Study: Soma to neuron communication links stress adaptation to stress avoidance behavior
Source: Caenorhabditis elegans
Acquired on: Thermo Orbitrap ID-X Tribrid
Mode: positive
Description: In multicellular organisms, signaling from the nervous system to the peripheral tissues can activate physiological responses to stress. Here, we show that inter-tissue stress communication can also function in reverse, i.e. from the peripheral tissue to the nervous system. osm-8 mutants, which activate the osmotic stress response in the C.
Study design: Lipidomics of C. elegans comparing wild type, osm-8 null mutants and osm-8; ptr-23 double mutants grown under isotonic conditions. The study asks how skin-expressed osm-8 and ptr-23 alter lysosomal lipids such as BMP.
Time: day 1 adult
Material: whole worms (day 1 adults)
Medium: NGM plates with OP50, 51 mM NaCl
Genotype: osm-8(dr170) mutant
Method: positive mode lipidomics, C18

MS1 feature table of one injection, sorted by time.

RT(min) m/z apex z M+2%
18.29 356.243 1.0e5 - -
18.29 500.322 9.7e4 - -
18.32 770.723 8.5e5 1 13
18.32 768.707 4.2e5 - -
18.32 697.597 2.9e5 - -
18.32 742.656 2.4e5 1 -
18.32 783.718 2.3e5 - -
18.32 747.647 1.7e5 - -
18.35 719.579 2.6e5 1 -
18.37 720.613 4.8e5 - -
18.37 829.715 3.2e5 - -
18.37 864.689 3.1e5 - -
18.37 607.566 2.6e5 - -
18.37 748.646 2.6e5 - -
18.42 828.648 1.2e5 1 -
18.45 874.733 2.2e5 - -
18.45 985.794 1.0e5 1 -
18.47 682.598 1.7e5 - -
18.50 666.603 2.3e5 1 -
18.52 624.592 3.0e5 - -
18.52 891.752 1.4e5 1 -
18.55 720.613 6.2e5 1 -
18.55 748.645 1.8e5 1 -
18.55 878.663 1.4e5 - -
18.57 648.629 6.4e5 - -
18.57 699.553 4.8e5 1 -
18.57 688.621 4.0e5 - -
18.57 812.655 2.4e5 - -
18.57 840.686 1.8e5 - -
18.57 842.702 1.3e5 - -
18.60 756.671 8.3e5 1 -
18.60 784.702 6.8e5 - -
18.60 341.157 1.1e5 - -
18.63 698.665 6.1e5 1 -
18.63 856.723 4.8e5 1 -
18.63 999.810 1.7e5 1 -
18.63 982.783 1.5e5 - -
18.65 624.629 3.2e5 - -
18.65 843.731 1.6e5 1 -
18.65 1196.825 1.3e5 - -
18.68 654.639 2.6e5 - -
18.68 973.794 1.0e5 - -
18.68 956.767 1.0e5 - -
18.73 648.629 1.0e6 1 -
18.73 688.621 7.6e5 1 -
18.73 658.611 4.4e5 - -
18.73 618.618 3.9e5 - -
18.75 621.581 1.9e5 - -
18.78 816.647 3.3e5 1 -
18.78 720.647 2.0e5 - -
18.80 1030.783 6.3e5 1 20
18.80 762.660 5.8e5 1 -
18.80 739.585 1.6e5 - -
18.83 736.645 7.5e5 1 -
18.83 1004.767 2.8e5 1 -
18.83 682.598 2.7e5 - -
18.83 713.569 1.9e5 - -
18.83 749.639 1.9e5 - -
18.83 778.692 1.4e5 - -
18.83 746.629 1.3e5 - -
18.83 656.582 1.2e5 - -
18.83 654.603 1.0e5 - -
18.85 784.645 9.8e4 1 -
18.88 626.608 7.8e5 1 -
18.88 598.577 7.0e5 - -
18.88 581.550 6.0e5 - -
18.88 668.655 4.2e5 1 -
18.88 698.644 2.8e5 - -
18.88 603.532 2.1e5 - -
18.88 810.660 1.1e5 - -
18.91 772.645 2.5e5 1 -
18.93 638.608 1.9e5 - -
18.93 800.676 1.3e5 1 -
18.96 886.692 2.9e5 1 -
18.98 662.644 4.5e5 - -
19.01 962.723 7.9e5 1 -
19.01 830.663 1.3e5 - -
19.03 712.681 5.5e5 1 -
19.03 750.660 5.0e5 1 -
19.03 1018.783 3.5e5 1 -
19.03 1006.783 1.4e5 1 -
19.06 722.629 1.0e6 1 -
19.06 638.644 7.4e5 1 -
19.06 609.581 3.8e5 - -
19.06 825.687 2.8e5 1 31
19.06 339.289 1.1e5 - -
19.06 912.707 1.0e5 1 -
19.08 762.660 5.8e5 1 14
19.08 760.645 2.9e5 - -
19.08 739.584 2.0e5 - -
19.08 996.799 1.7e5 - -
19.08 804.707 1.2e5 - -
19.11 696.613 6.4e5 1 -
19.11 798.661 3.5e5 1 -
19.11 724.646 2.8e5 - -
19.11 1013.826 1.7e5 1 -
19.11 784.645 1.6e5 - -
19.13 662.644 7.5e5 1 -
19.13 702.637 5.0e5 1 -
19.13 642.603 3.1e5 1 -
19.13 647.558 2.2e5 - -
19.13 874.691 1.2e5 1 -
19.13 864.765 9.9e4 - -
19.16 650.645 4.2e5 1 -
19.16 812.655 3.2e5 1 -
19.18 712.681 5.2e5 - -
19.18 596.597 1.8e5 1 -
19.18 761.648 1.5e5 - -
19.21 626.608 4.6e5 - -
19.21 856.679 1.6e5 - -
19.24 750.661 4.0e5 - -
19.24 862.692 1.8e5 1 -
19.24 727.585 1.3e5 - -
19.24 994.783 1.1e5 1 -
19.26 966.751 1.6e5 1 -
19.26 1044.798 1.0e5 - -
19.29 938.723 3.9e5 1 30
19.29 956.767 1.3e5 1 -
19.31 753.600 7.1e5 1 -
19.31 789.671 5.6e5 1 -
19.31 818.723 4.3e5 1 -
19.31 710.629 2.1e5 1 -
19.31 832.739 1.8e5 - -
19.31 738.662 1.2e5 - -
19.31 812.676 1.2e5 - -
19.34 742.671 6.6e5 1 -
19.34 799.664 1.6e5 - -
19.34 813.679 1.1e5 - -
19.36 964.739 4.4e5 1 -
19.36 824.676 4.4e5 1 -
19.36 852.708 1.6e5 - -
19.36 862.749 9.9e4 1 -
19.39 722.629 9.7e5 1 -
19.39 1008.799 3.4e5 1 -
19.41 774.660 7.3e5 1 -
19.41 900.707 5.7e5 1 -
19.41 786.661 3.6e5 - -
19.41 802.692 3.4e5 - -
19.41 787.664 3.0e5 - -
19.41 890.781 2.4e5 1 29
19.41 928.738 2.1e5 - -
19.41 928.797 1.0e5 1 -
19.44 377.228 1.3e5 - -
19.44 864.764 1.3e5 - -
19.46 850.691 2.0e5 1 -
19.46 652.660 1.9e5 - -
19.46 1020.798 1.6e5 - -
19.46 664.624 1.4e5 - -
19.49 1032.799 7.4e5 1 27
19.51 982.783 2.8e5 1 -
19.54 726.697 4.9e5 - -
19.54 664.660 3.2e5 - -
19.54 844.678 1.6e5 - -
19.57 776.676 9.2e5 1 -
19.57 812.676 6.2e5 1 -
19.57 753.600 2.5e5 - -
19.57 414.270 1.7e5 - -
19.59 914.723 1.0e6 1 27
19.59 888.707 5.7e5 1 -
19.59 876.707 4.3e5 - -
19.59 765.680 3.2e5 1 -
19.59 904.796 2.6e5 - -
19.59 650.645 2.1e5 - -
19.59 982.820 1.6e5 - -
19.59 741.600 1.5e5 1 -
19.59 878.780 1.4e5 1 -
19.59 807.727 1.1e5 - -
19.62 968.804 5.9e5 1 -
19.62 690.639 5.3e5 1 -
19.62 828.708 5.1e5 1 -
19.62 718.671 3.2e5 - -
19.62 888.765 1.8e5 1 -
19.62 1014.865 1.4e5 - -
19.62 805.631 1.4e5 - -
19.62 956.803 1.0e5 - -
19.64 864.707 4.1e5 1 -
19.64 684.614 2.1e5 - -
19.64 712.645 1.3e5 - -
19.67 996.799 7.2e5 1 26
19.67 877.711 2.9e5 - -
19.69 676.660 6.7e5 1 -
19.69 968.770 3.9e5 1 -
19.69 970.782 3.2e5 1 -
19.69 858.694 3.0e5 - -
19.69 746.738 2.7e5 - -
19.72 678.676 2.7e5 1 -
19.72 450.358 1.5e5 - -
19.74 970.819 7.4e5 1 -
19.74 846.754 7.0e5 1 -
19.74 992.801 2.0e5 - -
19.74 1015.876 1.5e5 - -
19.74 876.765 1.3e5 1 -
19.74 652.624 1.2e5 - -
19.77 930.754 5.6e5 1 25
19.77 812.676 4.0e5 1 -
19.77 902.780 2.8e5 1 -
19.77 1022.815 2.1e5 1 -
19.77 907.678 1.8e5 1 -
19.79 838.691 6.2e5 1 -
19.79 966.754 5.1e5 1 -
19.79 724.645 4.3e5 1 -
19.79 1016.804 4.1e5 1 -
19.79 1097.919 2.3e5 - -
19.79 666.675 2.0e5 - -
19.79 744.686 1.4e5 - -
19.79 1032.796 1.4e5 - -
19.82 890.723 7.9e5 1 -
19.82 984.799 6.9e5 1 22
19.82 678.639 4.9e5 1 -
19.82 716.655 3.2e5 1 -
19.82 706.671 2.3e5 - -
19.82 793.631 1.3e5 - -
19.84 702.676 1.7e5 - -
19.84 872.710 1.7e5 - -
19.84 996.835 1.6e5 - -
19.84 1035.817 1.0e5 - -
19.87 820.739 3.3e5 1 -
19.87 755.615 3.3e5 1 -
19.89 917.799 1.6e5 - -
19.92 918.811 3.6e5 1 -
19.92 890.781 2.3e5 1 -
19.92 1018.819 2.0e5 - -
19.92 946.843 1.4e5 - -
19.94 998.815 6.7e5 1 23
19.94 624.628 3.3e5 1 -
19.94 892.795 2.0e5 1 -
19.94 1085.919 1.3e5 1 -
19.97 742.671 1.0e6 1 -
19.97 666.639 7.9e5 1 -
19.97 933.694 5.1e5 - -
19.97 736.718 4.4e5 - -
19.97 770.702 4.0e5 - -
19.97 969.770 3.6e5 - -
19.97 807.647 2.7e5 1 -
19.97 872.770 2.5e5 1 -
19.97 844.723 1.7e5 - -
19.97 438.349 1.0e5 - -
20.00 664.660 6.2e5 1 -
20.00 738.660 4.5e5 1 -
20.00 692.691 4.4e5 1 -
20.00 734.738 4.3e5 1 -
20.00 1036.830 1.6e5 - -
20.00 819.647 1.5e5 - -
20.02 762.733 1.0e6 1 -
20.02 793.711 9.6e5 1 -
20.02 733.681 6.2e5 - -
20.02 776.749 5.2e5 - -
20.02 675.628 4.7e5 - -
20.02 769.631 4.3e5 1 -
20.02 647.634 2.7e5 1 -
20.02 690.676 2.6e5 - -
20.05 906.810 2.6e5 1 -
20.05 932.828 2.2e5 1 -
20.05 984.832 1.8e5 1 -
20.05 760.754 1.1e5 - -
20.05 1006.819 1.0e5 - -
20.07 947.709 5.1e5 - -
20.07 1111.934 2.8e5 1 -
20.07 916.796 2.7e5 - -
20.07 982.818 2.1e5 - -
20.07 1019.822 1.9e5 - -
20.07 845.662 1.7e5 - -
20.07 1126.954 1.6e5 - -
20.07 944.827 1.6e5 1 -
20.07 870.740 1.5e5 - -
20.07 871.678 1.4e5 - -
20.07 936.800 1.4e5 - -
20.10 1024.830 9.6e5 1 -
20.10 968.770 3.4e5 - -
20.10 922.774 1.7e5 - -
20.10 833.663 1.5e5 - -
20.10 899.788 1.4e5 - -
20.10 921.693 1.2e5 - -
20.12 661.649 9.4e5 - -
20.12 719.702 9.2e5 1 -
20.12 683.631 3.9e5 - -
20.12 934.774 2.5e5 - -
20.12 909.693 2.4e5 1 -
20.12 897.693 1.5e5 - -
20.15 718.670 5.9e5 1 -
20.15 998.848 4.3e5 - -
20.15 746.702 2.8e5 - -
20.15 788.749 2.5e5 - -
20.15 1095.940 2.1e5 - -
20.15 920.826 1.7e5 1 -
20.15 1099.968 1.6e5 - -
20.15 988.832 1.3e5 1 -
20.17 994.819 6.4e5 1 -
20.17 970.818 2.9e5 - -
20.17 930.809 2.5e5 1 -
20.17 960.791 2.5e5 - -
20.17 935.709 2.3e5 - -
20.17 859.678 2.2e5 1 -
20.17 923.709 2.2e5 1 -
20.17 896.756 2.0e5 - -
20.17 1081.925 1.4e5 - -
20.17 858.741 1.4e5 - -
20.20 832.721 6.8e5 - -
20.20 732.723 4.0e5 - -
20.20 1099.933 2.6e5 1 -
20.20 730.707 9.9e4 - -
20.22 1012.830 7.4e5 1 25
20.22 1020.834 3.2e5 1 -
20.22 904.796 2.4e5 1 -
20.22 948.790 1.8e5 - -
20.22 400.342 9.9e4 - -
20.22 562.395 9.7e4 - -
20.25 972.801 5.0e5 1 -
20.25 886.779 3.9e5 1 -
20.25 821.662 2.5e5 1 -
20.25 740.675 1.6e5 - -
20.25 936.712 1.5e5 - -
20.25 949.725 1.4e5 - -
20.25 386.350 1.0e5 - -
20.25 912.764 9.9e4 - -
20.27 685.610 3.4e5 - -
20.27 744.686 2.4e5 - -
20.27 928.795 1.9e5 1 -
20.27 1069.925 1.0e5 - -
20.30 809.662 1.0e6 - -
20.30 706.670 9.2e5 1 -
20.30 849.773 6.9e5 - -
20.30 783.647 5.1e5 1 -
20.30 722.684 3.5e5 - -
20.30 1008.834 2.1e5 - -
20.30 734.701 1.7e5 - -
20.30 946.841 1.4e5 - -
20.30 776.749 1.2e5 - -
20.30 325.201 1.0e5 - -
20.32 910.775 3.8e5 - -
20.32 950.816 3.7e5 - -
20.32 982.819 3.7e5 1 -
20.32 885.693 3.5e5 1 -
20.32 1038.845 2.1e5 1 -
20.32 344.243 1.9e5 - -
20.32 433.299 1.1e5 - -
20.35 900.801 8.1e5 1 -
20.35 984.800 7.9e5 1 -
20.35 835.678 5.2e5 1 -
20.35 911.709 4.0e5 1 -
20.35 847.677 2.1e5 1 -
20.35 342.227 1.1e5 - -
20.35 492.353 1.0e5 - -
20.35 926.780 9.9e4 - -
20.35 370.259 9.7e4 - -
20.38 976.832 3.9e5 1 -
20.38 1111.971 2.8e5 1 -
20.38 372.274 1.6e5 - -
20.38 261.148 1.1e5 - -
20.40 797.663 6.0e5 1 -
20.40 1072.943 2.5e5 - -
20.40 900.712 2.4e5 - -
20.40 861.694 2.1e5 1 -
20.40 1071.938 2.1e5 - -
20.40 472.327 1.4e5 - -
20.40 934.841 1.1e5 - -
20.40 930.811 9.9e4 - -
20.43 938.816 9.0e5 1 -
20.43 863.789 8.6e5 - -
20.43 748.717 7.7e5 - -
20.43 675.664 7.4e5 - -
20.43 984.834 6.4e5 1 -
20.43 873.694 5.0e5 1 -
20.43 733.721 3.4e5 1 -
20.43 718.707 3.4e5 1 -
20.43 1026.846 2.7e5 - -
20.43 1022.849 1.8e5 1 -
20.43 1003.851 1.4e5 - -
20.43 578.390 1.1e5 - -
20.43 294.206 1.1e5 - -
20.43 458.275 1.0e5 - -
20.45 790.764 8.5e5 1 -
20.45 810.666 6.8e5 - -
20.45 961.802 6.5e5 - -
20.45 990.848 3.7e5 1 -
20.45 1004.863 2.4e5 - -
20.45 371.315 2.2e5 - -
20.45 295.190 1.4e5 - -
20.48 1085.954 8.5e5 1 -
20.48 1099.970 7.6e5 1 -
20.48 746.702 2.8e5 - -
20.50 887.709 7.0e5 1 -
20.50 809.743 6.0e5 - -
20.50 974.817 5.4e5 1 -
20.50 754.691 4.4e5 1 -
20.50 986.817 4.1e5 1 -
20.50 434.311 2.0e5 - -
20.50 474.342 1.7e5 - -
20.50 1024.865 1.4e5 1 -
20.50 933.829 1.0e5 - -
20.53 682.670 3.1e5 - -
20.53 476.322 2.3e5 - -
20.53 460.327 2.1e5 - -
20.53 492.316 2.1e5 - -
20.53 334.222 1.2e5 - -
20.53 557.445 1.2e5 - -
20.55 964.832 7.0e5 1 -
20.55 752.749 2.9e5 - -
20.55 899.710 2.5e5 - -
20.55 430.316 1.8e5 - -
